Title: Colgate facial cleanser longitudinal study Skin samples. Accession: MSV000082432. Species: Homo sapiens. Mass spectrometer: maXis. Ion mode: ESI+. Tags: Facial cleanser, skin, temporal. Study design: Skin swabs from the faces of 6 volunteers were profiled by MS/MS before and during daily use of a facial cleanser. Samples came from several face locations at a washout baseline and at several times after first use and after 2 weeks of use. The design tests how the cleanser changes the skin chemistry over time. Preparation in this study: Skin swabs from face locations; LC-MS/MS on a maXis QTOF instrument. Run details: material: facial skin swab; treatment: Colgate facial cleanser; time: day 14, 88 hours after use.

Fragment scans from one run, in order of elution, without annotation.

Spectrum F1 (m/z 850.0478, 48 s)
Very strong: 808.005 | Strong: 850.052 | Medium: 218.949,319.937,388.986,471.951,563.961,655.987,675.988,809.004 | Weak: 230.920,245.938,249.897,299.931,340.936,389.967,442.000,465.091,558.979,807.819

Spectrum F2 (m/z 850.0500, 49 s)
Very strong: 808.005 | Strong: 850.045 | Medium: 563.965,675.980,809.006 | Weak: 286.044,317.943,523.952,543.954

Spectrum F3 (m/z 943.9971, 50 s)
Very strong: 943.996 | Medium: 192.041,249.013,282.041,438.743,501.171,880.871 | Weak: 290.809,339.932,648.026,704.006,741.261

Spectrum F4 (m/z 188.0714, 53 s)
Very strong: 188.072 | Medium: 105.935,114.974,123.079,124.954,132.104,145.050,145.933,146.061,147.060 | Weak: 113.025,114.095,168.116

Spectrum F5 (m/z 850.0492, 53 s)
Very strong: 808.001 | Strong: 850.054 | Medium: 248.921,304.933,319.938,451.951,543.961,656.984,675.978,676.996,809.013 | Weak: 264.936,523.965,584.949

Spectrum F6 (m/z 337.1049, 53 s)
Very strong: 337.108 | Medium: 147.043,179.104,189.075,202.081,220.965,226.055,229.109,275.207,277.208,293.189,309.059,314.138,319.046,321.177 | Weak: 88.882,319.239,335.248

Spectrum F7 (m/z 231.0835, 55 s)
Very strong: 147.119,187.026

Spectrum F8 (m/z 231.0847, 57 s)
Very strong: 231.087 | Medium: 186.001,199.042,214.143 | Weak: 167.110

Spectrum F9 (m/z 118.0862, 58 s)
Very strong: 118.087 | Medium: 100.040

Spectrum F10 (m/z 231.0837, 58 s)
Very strong: 231.082 | Medium: 153.058,198.104,208.962 | Weak: 213.908

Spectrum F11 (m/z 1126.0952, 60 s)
Very strong: 205.097 | Strong: 188.069,922.026 | Medium: 189.072,206.094,565.960,646.867,923.011 | Weak: 190.075,229.925,299.922,339.949,474.956,750.647,919.554,923.068,943.998

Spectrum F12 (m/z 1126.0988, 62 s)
Very strong: 205.097 | Strong: 188.069 | Medium: 206.104,922.003,923.026 | Weak: 188.108,677.980

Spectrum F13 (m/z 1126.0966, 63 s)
Very strong: 188.072,205.099,922.025 | Medium: 90.048,146.065,159.091,189.079,199.082,206.098,352.218,502.848,525.929,564.675,872.049,922.995,923.044,924.022,943.994,989.934,1022.895 | Weak: 188.144,431.940,565.976,667.025,677.968,683.991,851.118,924.999

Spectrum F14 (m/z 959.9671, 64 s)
Very strong: 957.989,959.977 | Medium: 143.100,248.911,249.061,344.224,375.115,383.140,397.891,413.967,476.038,511.068,552.941,624.803,702.784,729.381,736.282,758.073,825.962,827.013,902.036,957.924,958.259

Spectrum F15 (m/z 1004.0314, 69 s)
Very strong: 943.998 | Medium: 84.082,209.078,297.180,312.189,489.883,699.680,704.967,730.321,791.018,905.293,944.998 | Weak: 946.034

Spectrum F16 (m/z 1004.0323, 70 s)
Very strong: 943.997 | Medium: 199.094,301.212,545.973,632.985,716.985,726.956,845.935,871.176,945.004 | Weak: 591.680,690.072,800.078,823.949,838.351

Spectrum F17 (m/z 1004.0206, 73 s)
Very strong: 943.997 | Medium: 297.146,550.852,646.992,677.983,805.004,854.959,944.986,946.022,967.024,986.210 | Weak: 545.002,576.986,719.997

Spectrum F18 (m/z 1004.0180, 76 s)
Very strong: 943.999 | Strong: 944.995 | Medium: 329.185,337.936,479.935,525.063,551.137,610.742,621.913,775.626,816.508,854.443,902.016,921.999,945.046,945.985,1002.227 | Weak: 763.612,790.002,988.770,1000.969

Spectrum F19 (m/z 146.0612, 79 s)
Very strong: 105.956,118.062,123.966,146.061 | Medium: 129.062

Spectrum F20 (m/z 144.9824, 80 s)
Very strong: 144.985 | Medium: 100.073,121.965,122.021

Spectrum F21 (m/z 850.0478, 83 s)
Very strong: 808.005 | Strong: 850.049 | Medium: 175.988,227.921,543.961,655.990,675.976,808.999 | Weak: 563.967,676.984

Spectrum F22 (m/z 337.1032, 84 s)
Very strong: 337.108 | Medium: 259.953,261.054,313.007,331.213 | Weak: 303.036

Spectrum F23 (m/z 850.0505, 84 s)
Very strong: 808.006 | Strong: 850.040 | Medium: 299.927,319.931,339.952,563.976,675.987,809.014 | Weak: 245.936,321.941,329.977,336.943,355.947,359.943,436.943,471.948

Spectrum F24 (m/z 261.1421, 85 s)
Very strong: 132.106,198.112,244.121 | Strong: 222.113,236.929 | Medium: 103.075,216.055,243.227

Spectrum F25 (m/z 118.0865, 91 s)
Very strong: 118.087 | Medium: 91.030

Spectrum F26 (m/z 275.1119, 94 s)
Very strong: 228.052,241.154,257.240,258.253 | Strong: 214.114,233.076

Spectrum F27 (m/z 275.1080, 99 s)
Very strong: 275.111 | Medium: 107.066,162.039,197.105,231.144,242.008,253.014,273.075 | Weak: 147.075,197.058

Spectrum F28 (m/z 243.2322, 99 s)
Very strong: 83.053,86.097,155.109,206.199 | Strong: 227.192

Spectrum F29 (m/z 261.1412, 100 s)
Very strong: 261.142 | Medium: 132.100,133.058,169.084,173.955,200.132,215.141,244.117 | Weak: 127.115,133.104,152.107,243.121,246.102

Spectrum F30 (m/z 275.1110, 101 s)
Very strong: 275.109 | Medium: 154.038,158.093,188.065,208.062,217.114,253.001,255.171,257.142,257.180,273.182 | Weak: 215.141

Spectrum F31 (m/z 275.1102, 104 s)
Very strong: 275.111 | Medium: 207.135,273.187 | Weak: 110.019,196.799

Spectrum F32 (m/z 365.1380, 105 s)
Very strong: 159.086,176.990,295.877,319.151 | Strong: 251.083,253.075,255.173,275.152,277.092,315.174,337.178,345.079,349.035,358.092,363.283 | Medium: 166.217,341.180,346.959,358.168

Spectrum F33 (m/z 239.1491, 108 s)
Very strong: 133.084 | Strong: 95.086,151.094

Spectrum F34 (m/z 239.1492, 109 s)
Very strong: 239.151 | Medium: 89.060,95.080,105.035,110.105,124.120,179.118,195.119,205.196,217.070,223.208

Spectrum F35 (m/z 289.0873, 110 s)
Very strong: 289.088 | Medium: 95.058,163.039,171.113,218.951,237.003,245.158,249.103,265.959,286.967

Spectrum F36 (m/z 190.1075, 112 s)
Very strong: 144.102 | Strong: 105.966,118.083,128.105,135.117,144.982,149.962,162.060,190.110

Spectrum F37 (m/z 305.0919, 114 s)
Very strong: 109.101,305.089 | Strong: 188.045,188.112,189.056,196.073,209.092,212.202,216.120,237.218,275.147,287.084,303.253 | Medium: 93.010,195.076,233.083,266.227,268.150,302.173,303.119

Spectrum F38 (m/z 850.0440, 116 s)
Very strong: 808.002 | Strong: 850.049 | Medium: 232.927,367.990,543.963,563.973,655.969,675.979,676.983,807.885,808.995 | Weak: 297.014,382.935,431.943,758.893

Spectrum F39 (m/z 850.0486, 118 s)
Very strong: 808.000 | Strong: 808.998,850.046 | Medium: 348.983,431.947,543.977,563.987,655.985,675.995 | Weak: 296.934,306.994,318.926,471.958

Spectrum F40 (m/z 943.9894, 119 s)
Very strong: 943.997 | Medium: 207.078,340.923,373.200,408.034,454.939,461.139,667.018,701.043,756.918,832.912,836.930,883.506,921.990 | Weak: 644.793,708.003

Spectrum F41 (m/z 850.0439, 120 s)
Very strong: 807.999,850.050 | Medium: 227.923,299.931,543.951,655.988,675.984,809.004,810.011 | Weak: 693.991

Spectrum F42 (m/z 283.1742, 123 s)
Very strong: 133.086,247.237 | Strong: 89.056,95.086,130.102,164.992,167.141,177.115,195.095,197.051,205.200,209.194,210.113,223.090,244.234,245.214,264.069,265.265,281.136 | Medium: 107.049,110.982,206.202,223.120,261.188,264.266,265.808,265.880

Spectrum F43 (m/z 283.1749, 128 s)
Very strong: 283.178 | Medium: 89.058,133.085,177.116,195.116,239.147,243.233 | Weak: 83.084,90.060,99.048,123.013,139.114,142.094,149.135,151.145,195.135,195.175,205.191,264.079,266.250

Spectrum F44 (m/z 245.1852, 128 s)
Very strong: 245.183 | Strong: 99.046,175.123 | Medium: 86.091,173.047,183.067,226.230,227.176,243.217

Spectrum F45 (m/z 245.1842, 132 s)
Very strong: 245.188 | Strong: 86.099 | Medium: 102.061,163.144,175.115,181.121,187.136,200.132,243.231

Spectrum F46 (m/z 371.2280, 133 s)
Very strong: 371.223 | Strong: 133.083,147.068,327.187,369.189 | Medium: 89.056,113.059,129.051,131.067,177.100,197.034,197.134,221.136,222.147,232.133,249.039,282.129,284.181,318.194,325.145,325.188,338.179,344.875,350.043,350.176,352.080,355.230,369.123

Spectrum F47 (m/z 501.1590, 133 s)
Very strong: 501.162 | Medium: 124.083,171.116,187.087,206.057,213.102,227.109,261.057,263.119,277.097,279.994,365.134,439.170,467.325,486.202 | Weak: 133.090,217.161,301.099,315.076,385.168,439.316,453.092

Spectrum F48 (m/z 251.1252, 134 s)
Very strong: 251.129 | Medium: 123.053,173.087,227.963,232.102

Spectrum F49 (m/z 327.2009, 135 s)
Very strong: 327.198 | Strong: 133.084 | Medium: 91.074,129.103,134.082,147.165,177.115,183.152,226.187,226.822,229.166,239.147,265.177,267.175,283.175,285.271,288.192,303.309,307.120,308.264,311.262,324.159,325.286 | Weak: 143.102

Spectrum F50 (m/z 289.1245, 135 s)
Very strong: 289.127 | Medium: 129.093,144.075,163.044,181.106,198.961,209.109,238.904,241.014,243.133,246.144,246.173 | Weak: 178.071,183.121,233.864,245.097,287.105

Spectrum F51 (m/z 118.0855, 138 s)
Very strong: 118.088 | Medium: 108.963
